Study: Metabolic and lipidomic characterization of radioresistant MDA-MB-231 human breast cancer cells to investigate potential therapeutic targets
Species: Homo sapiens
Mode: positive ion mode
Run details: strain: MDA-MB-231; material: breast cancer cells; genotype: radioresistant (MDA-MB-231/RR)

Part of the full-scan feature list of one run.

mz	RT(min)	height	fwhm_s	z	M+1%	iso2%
642.9	0.80	2.2e4	6	-	-	-
721.4	0.80	2.2e4	9	-	-	-
537.4	0.80	1.9e4	2	-	-	-
817.2	0.80	3.3e4	4	-	-	-
782.5	0.80	3.3e4	6	-	-	-
750.3	0.80	2.0e4	5	-	-	-
813.8	0.80	1.9e4	2	-	-	-
704.5	0.80	3.2e4	3	-	-	-
820.8	0.80	2.3e4	2	-	-	-
630.7	0.80	2.6e4	5	1	61	-
726.6	0.80	2.1e4	1	-	-	-
895.7	0.80	2.9e4	12	-	-	-
1035.7	0.80	2.8e4	11	-	-	-
759.1	0.80	2.6e4	3	-	-	-
718.5	0.80	2.6e4	6	-	-	-
762.8	0.80	2.5e4	3	-	-	-
624.9	0.81	2.5e4	13	-	-	-
632.9	0.81	2.3e4	10	-	-	-
848.5	0.81	2.5e4	4	-	-	-
598.7	0.81	2.3e4	7	-	-	-
813.1	0.81	1.9e4	3	-	-	-
735.5	0.81	1.9e4	3	-	-	-
1168.4	0.81	2.8e4	5	-	-	-
834.7	0.81	2.7e4	3	-	-	-
707.5	0.81	2.3e4	6	-	-	-
830.5	0.81	2.1e4	5	-	-	-
792.3	0.81	2.0e4	6	-	-	-
796.6	0.81	2.8e4	4	-	-	-
1035.2	0.81	2.6e4	6	-	-	-
782.0	0.81	2.3e4	1	-	-	-
627.3	0.81	2.2e4	2	-	-	-
832.5	0.81	3.2e4	9	-	-	-
826.2	0.81	2.3e4	10	1	83	-
616.2	0.81	2.3e4	4	-	-	-
809.2	0.81	2.2e4	8	-	-	-
704.6	0.81	2.2e4	4	-	-	-
641.2	0.81	1.9e4	2	-	-	-
600.8	0.81	1.9e4	10	-	-	-
816.4	0.82	2.9e4	6	-	-	-
759.4	0.82	2.8e4	15	-	-	-
564.3	0.82	2.4e4	2	-	-	-
1034.4	0.82	2.2e4	2	-	-	-
629.0	0.82	2.1e4	3	-	-	-
785.6	0.82	3.3e4	6	-	-	-
826.3	0.82	2.4e4	13	-	-	-
734.9	0.82	2.1e4	2	-	-	-
623.5	0.82	2.2e4	4	-	-	-
624.3	0.82	2.1e4	3	-	-	-
706.7	0.82	2.0e4	1	-	-	-
616.8	0.82	2.6e4	21	-	-	-
578.0	0.82	2.6e4	4	-	-	-
841.2	0.82	2.6e4	3	-	-	-
627.0	0.82	2.5e4	7	-	-	-
622.4	0.82	2.3e4	7	-	-	-
626.1	0.82	2.0e4	2	-	-	-
646.8	0.82	2.0e4	6	-	-	-
624.9	0.82	2.8e4	11	-	-	-
740.3	0.82	2.6e4	1	-	-	-
612.3	0.82	2.3e4	2	-	-	-
850.1	0.82	2.1e4	2	-	-	-
648.5	0.82	2.1e4	7	-	-	-
776.5	0.83	2.8e4	5	1	55	-
985.1	0.83	2.1e4	3	-	-	-
748.5	0.83	2.1e4	5	-	-	-
985.3	0.83	3.5e4	3	-	-	-
592.2	0.83	2.3e4	4	-	-	-
811.9	0.83	2.2e4	3	-	-	-
646.7	0.83	2.1e4	2	-	-	-
687.3	0.83	2.1e4	6	-	-	-
773.7	0.83	1.9e4	5	-	-	-
749.7	0.83	1.9e4	1	-	-	-
609.2	0.83	3.5e4	8	-	-	-
592.9	0.83	3.5e4	13	-	-	-
818.0	0.83	3.0e4	2	-	-	-
609.7	0.83	3.0e4	2	-	-	-
822.5	0.83	2.0e4	4	1	81	-
600.1	0.83	2.0e4	1	-	-	-
777.9	0.83	3.4e4	2	-	-	-
797.4	0.83	2.7e4	5	-	-	-
614.9	0.83	2.6e4	4	-	-	-
824.6	0.83	2.5e4	3	-	-	-
806.3	0.83	2.5e4	10	-	-	-
612.9	0.83	2.3e4	7	-	-	-
1042.1	0.83	2.0e4	10	-	-	-
780.4	0.83	2.0e4	5	-	-	-
608.7	0.83	3.5e4	4	-	-	-
576.4	0.83	2.7e4	8	-	-	-
622.7	0.83	2.5e4	2	-	-	-
719.8	0.83	2.3e4	1	-	-	-
1014.8	0.83	2.0e4	2	-	-	-
508.6	0.83	1.9e4	6	-	-	-
784.5	0.84	3.4e4	5	-	-	-
609.8	0.84	2.9e4	3	-	-	-
832.0	0.84	2.7e4	7	-	-	-
624.0	0.84	2.2e4	5	-	-	-
810.6	0.84	2.1e4	2	-	-	-
918.3	0.84	2.0e4	5	-	-	-
630.3	0.84	1.9e4	5	-	-	-
816.9	0.84	2.9e4	3	-	-	-
768.4	0.84	2.9e4	8	-	-	-
623.2	0.84	2.3e4	6	-	-	-
508.9	0.84	1.9e4	1	-	-	-
1168.4	0.84	2.2e4	1	1	89	-
1035.9	0.84	2.2e4	5	-	-	-
1026.9	0.84	1.9e4	2	-	-	-
632.2	0.84	1.9e4	10	-	-	-
733.5	0.84	3.2e4	5	-	-	-
686.2	0.84	2.8e4	5	-	-	-
703.5	0.84	2.5e4	2	-	-	-
834.4	0.84	2.5e4	7	-	-	-
748.3	0.84	2.1e4	7	-	-	-
607.7	0.84	2.0e4	1	-	-	-
1034.6	0.84	2.0e4	2	-	-	-
833.8	0.84	2.8e4	2	1	81	-
896.6	0.84	2.8e4	9	1	41	-
790.3	0.84	2.7e4	6	-	-	-
702.7	0.84	2.0e4	5	-	-	-
615.0	0.85	2.6e4	3	-	-	-
791.4	0.85	2.3e4	5	-	-	-
777.2	0.85	2.1e4	8	-	-	-
616.7	0.85	2.1e4	4	-	-	-
720.7	0.85	3.1e4	2	-	-	-
832.2	0.85	3.0e4	10	-	-	-
808.8	0.85	2.8e4	4	-	-	-
585.8	0.85	2.8e4	5	-	-	-
816.2	0.85	2.6e4	3	-	-	-
826.9	0.85	2.0e4	1	-	-	-
746.5	0.85	3.5e4	8	-	-	-
817.1	0.85	3.4e4	6	-	-	-
532.2	0.85	3.1e4	6	-	-	-
833.0	0.85	3.0e4	5	-	-	-
811.6	0.85	2.7e4	4	-	-	-
706.5	0.85	2.5e4	6	1	49	-
687.8	0.85	2.2e4	9	-	-	-
824.3	0.85	2.2e4	1	-	-	-
648.7	0.85	2.2e4	6	-	-	-
649.0	0.85	2.0e4	2	-	-	-
593.7	0.85	3.0e4	5	-	-	-
774.6	0.85	2.9e4	7	-	-	-
843.0	0.85	2.5e4	3	1	82	-
625.9	0.85	2.1e4	8	-	-	-
563.1	0.85	3.1e4	9	-	-	-
586.0	0.85	2.5e4	8	-	-	-
812.5	0.85	2.2e4	7	-	-	-
657.9	0.85	2.2e4	3	-	-	-
632.4	0.85	1.9e4	3	-	-	-
897.1	0.86	2.5e4	3	-	-	-
835.1	0.86	2.4e4	8	-	-	-
628.1	0.86	2.1e4	9	-	-	-
813.0	0.86	2.0e4	2	-	-	-
784.6	0.86	3.0e4	11	-	-	-
631.1	0.86	2.6e4	9	-	-	-
831.6	0.86	2.3e4	2	-	-	-
793.4	0.86	2.0e4	2	-	-	-
773.2	0.86	2.0e4	18	-	-	-
792.5	0.86	1.9e4	4	-	-	-
532.2	0.86	3.3e4	6	-	-	-
1014.4	0.86	2.8e4	12	-	-	-
762.7	0.86	2.8e4	1	-	-	-
608.4	0.86	2.5e4	2	-	-	-
1034.1	0.86	2.2e4	5	-	-	-
640.9	0.86	2.2e4	17	-	-	-
754.4	0.86	1.9e4	8	-	-	-
985.4	0.86	2.8e4	6	-	-	-
607.6	0.86	2.2e4	5	-	-	-
1040.7	0.86	1.9e4	1	-	-	-
800.1	0.87	3.1e4	1	-	-	-
609.8	0.87	2.8e4	3	-	-	-
791.3	0.87	2.3e4	1	-	-	-
679.7	0.87	2.1e4	1	-	-	-
720.8	0.87	2.1e4	1	-	-	-
794.8	0.87	2.1e4	4	-	-	-
584.4	0.87	2.1e4	3	-	-	-
703.3	0.87	2.9e4	2	-	-	-
895.5	0.87	2.7e4	11	-	-	-
794.3	0.87	2.3e4	6	-	-	-
783.4	0.87	2.3e4	5	-	-	-
834.1	0.87	2.3e4	4	-	-	-
744.4	0.87	2.3e4	7	-	-	-
740.3	0.87	2.1e4	1	-	-	-
763.2	0.87	2.1e4	3	-	-	-
655.2	0.87	2.0e4	1	-	-	-
816.5	0.87	2.9e4	5	-	-	-
579.0	0.87	2.8e4	4	-	-	-
814.9	0.87	2.5e4	3	-	-	-
627.0	0.87	2.4e4	11	-	-	-
614.5	0.87	2.1e4	3	-	-	-
630.4	0.87	2.0e4	1	-	-	-
960.1	0.87	1.9e4	5	1	73	-
776.2	0.87	1.9e4	1	-	-	-
686.7	0.87	1.9e4	3	-	-	-
798.8	0.87	3.4e4	12	-	-	-
811.4	0.87	2.9e4	6	-	-	-
685.1	0.87	2.5e4	11	-	-	-
815.5	0.87	2.6e4	5	-	-	-
615.3	0.87	2.2e4	1	-	-	-
776.4	0.87	2.2e4	7	-	-	-
823.0	0.87	2.1e4	1	-	-	-
745.4	0.87	2.1e4	1	-	-	-
622.9	0.87	1.9e4	6	-	-	-
